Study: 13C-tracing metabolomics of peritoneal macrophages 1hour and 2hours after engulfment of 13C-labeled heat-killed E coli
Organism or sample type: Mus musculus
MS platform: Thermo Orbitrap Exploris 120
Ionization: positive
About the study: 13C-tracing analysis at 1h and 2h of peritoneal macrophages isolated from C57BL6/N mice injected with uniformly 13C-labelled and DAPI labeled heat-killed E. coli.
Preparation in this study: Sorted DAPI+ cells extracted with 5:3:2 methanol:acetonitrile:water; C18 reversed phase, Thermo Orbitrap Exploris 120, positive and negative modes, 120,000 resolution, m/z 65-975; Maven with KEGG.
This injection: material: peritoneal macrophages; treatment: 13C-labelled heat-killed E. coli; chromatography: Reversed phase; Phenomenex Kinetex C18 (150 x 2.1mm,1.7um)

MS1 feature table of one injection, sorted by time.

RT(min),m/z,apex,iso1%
3.75,157.994,2.3e5,-
3.75,421.278,2.3e5,-
3.75,164.993,2.2e5,-
3.75,327.919,2.1e5,-
3.75,223.985,1.6e5,-
3.75,385.725,1.6e5,-
3.75,131.055,1.4e5,-
3.75,282.652,1.4e5,-
3.75,405.741,1.2e5,-
3.76,305.899,1.1e6,-
3.76,434.306,1.1e6,42
3.76,224.012,7.8e5,-
3.76,184.485,7.4e5,-
3.76,120.526,6.9e5,-
3.76,154.486,5.5e5,-
3.76,410.732,3.9e5,-
3.76,102.509,3.8e5,-
3.76,398.762,3.7e5,-
3.76,177.981,3.4e5,-
3.76,311.162,3.4e5,-
3.76,313.929,3.2e5,-
3.76,89.011,3.2e5,-
3.76,407.346,3.2e5,64
3.76,341.924,3.1e5,-
3.76,163.491,3.0e5,-
3.76,150.996,2.9e5,-
3.76,160.984,2.8e5,-
3.76,189.489,2.5e5,-
3.76,407.825,2.5e5,-
3.76,119.957,2.3e5,-
3.76,302.921,2.2e5,-
3.76,331.915,1.8e5,-
3.76,421.771,1.6e5,-
3.76,318.908,1.3e5,-
3.76,183.986,1.1e6,-
3.76,178.991,9.6e5,-
3.76,419.756,7.1e5,38
3.76,152.047,5.5e5,-
3.76,166.991,4.5e5,-
3.76,121.023,4.0e5,-
3.76,200.000,4.0e5,-
3.76,196.994,3.9e5,-
3.76,203.022,3.9e5,-
3.76,104.031,3.1e5,-
3.76,120.536,2.9e5,-
3.76,369.352,2.8e5,-
3.76,322.883,2.5e5,-
3.76,213.946,2.4e5,-
3.76,153.959,2.4e5,-
3.76,129.525,2.4e5,-
3.76,87.510,2.4e5,-
3.76,331.676,2.4e5,-
3.76,419.249,2.1e5,-
3.76,366.798,2.0e5,-
3.76,289.927,2.0e5,-
3.76,237.020,2.0e5,-
3.76,320.167,1.7e5,-
3.76,174.988,1.4e5,-
3.76,129.959,1.3e5,-
3.77,108.023,9.3e5,-
3.77,175.492,5.4e5,-
3.77,131.023,5.3e5,-
3.77,525.375,5.0e5,-
3.77,125.964,4.9e5,-
3.77,193.504,4.9e5,-
3.77,97.969,3.3e5,-
3.77,96.515,3.0e5,-
3.77,155.975,2.9e5,-
3.77,155.987,2.7e5,-
3.77,407.750,2.7e5,-
3.77,96.961,2.6e5,-
3.77,92.522,2.5e5,-
3.77,112.014,2.5e5,-
3.77,188.985,2.2e5,-
3.77,79.018,2.1e5,-
3.77,168.976,2.0e5,-
3.77,172.991,2.0e5,-
3.77,120.013,1.6e5,-
3.77,131.035,7.9e5,-
3.77,119.536,7.5e5,-
3.77,196.017,7.2e5,-
3.77,137.038,5.8e5,-
3.77,112.021,4.6e5,-
3.77,285.894,4.5e5,-
3.77,197.037,4.4e5,-
3.77,129.536,3.4e5,-
3.77,404.244,3.1e5,-
3.77,118.017,3.1e5,-
3.77,67.996,3.0e5,-
3.77,343.787,3.0e5,-
3.77,281.651,2.9e5,-
3.77,119.515,2.9e5,-
3.77,98.016,2.9e5,-
3.77,181.993,2.6e5,-
3.77,306.892,2.2e5,-
3.77,96.011,2.2e5,-
3.77,179.985,2.1e5,-
3.77,399.740,2.0e5,-
3.77,193.999,1.7e5,-
3.77,174.021,1.4e5,-
3.77,316.891,1.2e5,-
3.78,139.963,9.7e5,-
3.78,109.524,9.3e5,-
3.78,131.022,5.0e5,-
3.78,119.514,4.6e5,-
3.78,191.001,2.8e5,-
3.78,137.987,2.6e5,-
3.78,117.026,2.3e5,-
3.78,289.157,2.2e5,-
3.78,184.989,1.8e5,-
3.78,69.494,1.7e5,-
3.78,78.500,1.5e5,-
3.78,149.988,7.5e5,-
3.78,125.530,6.5e5,-
3.78,154.475,4.5e5,-
3.78,172.006,4.1e5,-
3.78,142.967,4.1e5,-
3.78,330.675,4.0e5,40
3.78,127.972,2.4e5,-
3.78,77.001,2.2e5,-
3.78,227.944,1.8e5,-
3.78,145.985,1.6e5,-
3.78,181.978,1.2e5,-
3.79,105.016,5.5e5,-
3.79,161.494,3.1e5,-
3.79,183.982,2.8e5,-
3.79,168.999,2.8e5,-
3.79,193.006,2.6e5,-
3.79,122.964,2.4e5,-
3.79,161.995,2.1e5,-
3.79,84.081,9.2e5,-
3.79,200.996,7.9e5,-
3.79,105.520,2.2e5,-
3.79,247.468,1.5e5,-
3.79,99.011,6.9e5,-
3.79,346.010,2.9e5,-
3.79,119.026,1.6e5,-
3.80,139.041,3.2e5,-
3.80,117.026,1.8e5,-
3.80,133.927,1.6e5,-
3.80,318.887,6.4e5,-
3.80,131.035,4.1e5,-
3.80,131.023,3.1e5,-
3.80,117.024,2.7e5,-
3.80,170.961,2.3e5,-
3.80,215.980,1.4e5,-
3.81,114.964,5.6e5,-
3.81,114.967,5.2e5,-
3.81,213.983,4.2e5,-
3.81,98.016,4.0e5,-
3.81,486.961,1.3e5,-
3.81,157.974,2.6e5,-
3.81,69.994,2.3e5,-
3.81,138.480,1.8e5,-
3.81,146.961,1.3e5,-
3.81,184.989,1.3e5,-
3.81,160.972,1.2e5,-
3.81,184.961,1.1e5,-
3.82,201.976,2.9e5,-
3.82,199.975,2.8e5,-
3.82,280.915,2.3e5,-
3.82,176.013,1.7e5,-
3.82,303.884,1.6e5,-
3.82,157.994,1.3e5,-
3.82,241.884,5.7e5,-
3.82,107.518,2.6e5,-
3.82,284.911,1.9e5,-
3.82,250.972,1.4e5,-
3.83,259.894,3.6e5,-
3.83,203.081,3.4e5,-
3.83,252.973,2.5e5,-
3.83,90.005,6.7e5,-
3.83,277.860,2.3e5,-
3.83,283.910,2.0e5,-
3.83,295.871,1.6e5,-
3.83,173.030,2.0e5,-
3.84,112.528,4.6e5,-
3.84,107.020,3.4e5,-
3.84,396.903,2.6e5,-
3.85,111.018,3.0e5,-
3.85,96.011,1.7e5,-
3.85,131.035,4.5e5,-
3.85,101.012,1.7e5,-
3.85,359.819,1.5e5,-
3.85,99.515,1.5e5,-
3.85,153.993,1.3e5,-
3.85,78.999,1.1e5,-
3.86,112.967,1.8e5,-
3.86,99.015,1.1e5,-
3.86,127.972,1.0e5,-
3.87,138.480,1.7e5,-
3.87,399.764,1.4e5,-
3.87,246.862,1.2e5,-
3.87,150.014,1.1e5,-
3.87,119.029,2.6e5,-
3.87,156.011,1.1e5,-
3.87,72.937,1.1e5,-
3.88,181.996,3.0e5,-
3.88,129.979,1.7e5,-
3.88,154.986,1.7e5,-
3.88,157.989,1.5e5,-
3.88,182.980,1.4e5,-
3.88,208.021,9.0e4,-
3.88,291.885,9.0e4,-
3.88,131.035,3.5e5,-
3.88,143.959,3.1e5,-
3.88,121.023,1.0e5,-
3.88,199.029,2.4e5,-
3.88,119.515,1.5e5,-
3.88,306.892,1.3e5,-
3.88,94.547,1.3e5,-
3.89,247.943,1.9e5,-
3.89,123.040,1.5e5,-
3.89,114.558,1.1e5,-
3.89,312.943,9.6e4,-
3.89,91.028,1.9e5,-
3.89,112.023,1.7e5,-
3.89,119.025,1.5e5,-
3.89,83.038,1.2e5,-
3.89,355.876,7.7e4,-
3.90,158.003,8.1e5,-
3.90,101.012,1.9e5,-
3.90,77.001,1.5e5,-
3.90,197.001,1.4e5,-
3.90,185.983,1.2e5,-
3.90,160.971,1.1e5,-
3.90,90.010,9.0e4,-
3.90,119.029,3.0e5,-
3.90,131.035,2.3e5,-
3.90,83.536,1.3e5,-
3.90,133.927,1.1e5,-
3.91,78.500,1.3e5,-
3.91,118.016,9.0e4,-
3.91,154.986,1.7e5,-
3.91,202.016,1.1e5,-
3.92,133.033,1.6e5,-
3.92,120.526,8.9e4,-
3.92,300.921,8.0e4,-
3.92,115.964,1.1e6,-
3.92,123.049,1.2e5,-
3.92,94.547,1.2e5,-
3.92,252.973,1.2e5,-
3.92,249.957,9.4e4,-
3.93,213.946,1.5e5,-
3.93,130.159,8.7e4,-
3.93,163.491,7.4e4,-
3.93,184.989,6.5e4,-
3.93,176.953,7.8e4,-
3.93,157.976,6.3e4,-
3.93,196.997,5.8e4,-
3.94,92.006,5.9e4,-
3.94,113.519,1.2e5,-
3.94,135.970,7.4e4,-
3.95,145.035,1.3e5,-
3.95,160.971,1.0e5,-
3.95,280.916,8.1e4,-
3.95,111.523,6.7e4,-
3.95,161.494,6.4e4,-
3.95,316.891,6.2e4,-
3.95,199.181,5.5e4,-
3.95,193.504,9.4e4,-
3.95,137.037,8.1e4,-
3.95,99.056,7.6e4,-
3.96,100.014,2.5e5,-
3.96,425.215,2.2e5,-
3.96,146.973,1.0e5,-
3.96,278.897,9.7e4,-
3.96,79.997,5.9e4,-
3.96,131.032,6.8e4,-
3.96,88.076,5.8e4,-
3.96,156.994,5.7e4,-
3.97,154.993,4.1e5,-
3.97,158.963,2.2e5,-
3.97,182.991,1.1e5,-
3.97,99.015,1.0e5,-
3.97,247.468,1.1e5,-
3.97,78.500,7.8e4,-
3.97,98.008,7.5e4,-
3.97,69.495,7.2e4,-
3.97,256.263,5.8e4,-
3.97,228.986,5.1e4,-
3.97,74.060,9.7e4,-
3.97,121.966,8.7e4,-
3.97,92.522,7.6e4,-
3.98,202.078,1.2e6,-
3.98,133.975,1.4e5,-
3.98,174.977,1.3e5,-
3.98,246.862,9.9e4,-
3.98,126.956,8.4e4,-
3.98,288.889,7.5e4,-
3.98,261.465,6.4e4,-
3.98,193.006,5.6e4,-
3.98,100.014,2.4e5,-
3.98,131.035,1.5e5,-
3.98,120.037,8.8e4,-
3.98,133.033,6.7e4,-
3.98,402.821,5.9e4,-
3.99,227.983,5.5e5,-
3.99,184.961,2.4e5,-
3.99,172.994,6.8e4,-
3.99,153.998,6.8e4,-
3.99,183.021,6.7e4,-
3.99,449.814,1.2e5,-
4.00,115.964,9.8e5,-
4.00,404.816,2.1e5,-
4.00,143.959,2.0e5,-
4.00,154.475,9.9e4,-
4.00,76.039,9.8e4,-
4.00,77.001,9.8e4,-
4.00,117.025,9.5e4,-
4.00,114.022,9.1e4,-
4.00,288.892,8.4e4,-
4.00,145.930,7.9e4,-
4.00,481.725,7.8e4,-
4.00,224.465,6.3e4,-
4.00,185.997,6.2e4,-
4.00,147.970,7.6e5,-
4.00,168.484,2.6e5,-
4.00,132.978,7.6e4,-
4.00,166.983,5.6e4,-
4.01,156.966,6.7e5,-
4.01,303.884,3.1e5,-
4.01,197.993,2.1e5,-
4.01,329.919,9.7e4,-
4.01,308.888,8.1e4,-
4.01,148.472,7.7e4,-
4.01,193.999,7.6e4,-
4.01,381.800,7.5e4,-
4.01,271.895,7.3e4,-
4.01,386.874,7.1e4,-
4.01,118.538,7.0e4,-
4.01,201.976,5.6e4,-
4.01,494.812,5.2e4,-
4.01,119.029,2.5e5,-
4.01,155.003,1.6e5,-
4.01,297.917,9.8e4,-
4.01,85.084,5.3e4,-
4.01,156.991,9.2e5,-
4.01,217.998,3.5e5,-
4.01,219.019,2.0e5,-
4.01,154.986,1.5e5,-
4.01,182.980,1.5e5,-
4.01,408.788,9.4e4,-
4.01,186.993,7.6e4,-
4.01,74.531,7.4e4,-
4.01,215.024,6.9e4,-
4.01,237.221,5.8e4,-
4.02,131.035,1.4e5,-
4.02,199.013,9.5e4,-
4.02,100.932,8.2e4,-
4.02,127.967,7.5e4,-
4.02,288.919,5.5e4,-
4.02,146.961,2.4e5,-
4.02,154.993,1.5e5,-
4.02,296.860,1.3e5,-
4.02,194.983,8.2e4,-
4.02,173.959,7.8e4,-
4.02,78.500,7.0e4,-
4.02,221.994,6.9e4,-
4.02,153.011,6.9e4,-
4.02,193.989,6.7e4,-
4.03,204.967,5.5e5,-
4.03,149.956,2.2e5,-
4.03,197.001,1.1e5,-
4.03,170.980,9.3e4,-
4.03,69.495,7.9e4,-
4.03,175.977,7.3e4,-
4.03,102.533,6.5e4,-
4.03,177.973,6.5e4,-
4.03,114.961,6.4e4,-
4.03,242.035,2.7e5,-
4.03,174.021,1.4e5,-
4.03,113.518,9.2e4,-
4.03,136.463,7.4e4,-
4.03,472.804,7.1e4,-
4.03,249.957,5.1e4,-
4.03,318.792,5.1e4,-
4.04,128.951,1.1e6,-
4.04,258.886,1.5e5,-
4.04,117.935,1.2e5,-
4.04,214.004,1.0e5,-
4.04,184.989,7.2e4,-
4.04,255.939,5.5e4,-
4.04,180.990,1.0e6,-
4.04,130.967,1.0e6,-
4.04,147.971,6.5e5,-
4.04,299.913,4.8e5,-
4.04,294.863,2.8e5,-
4.04,302.896,1.5e5,-
4.04,363.790,1.0e5,-
4.04,99.015,7.9e4,-
4.04,248.902,6.9e4,-
4.04,69.494,5.0e4,-
4.05,304.892,8.2e5,6
4.05,156.976,3.2e5,-
4.05,275.889,1.5e5,-
4.05,316.891,6.6e4,-
4.05,426.798,5.9e4,-
4.05,170.985,5.7e4,-
4.05,157.994,5.1e4,-
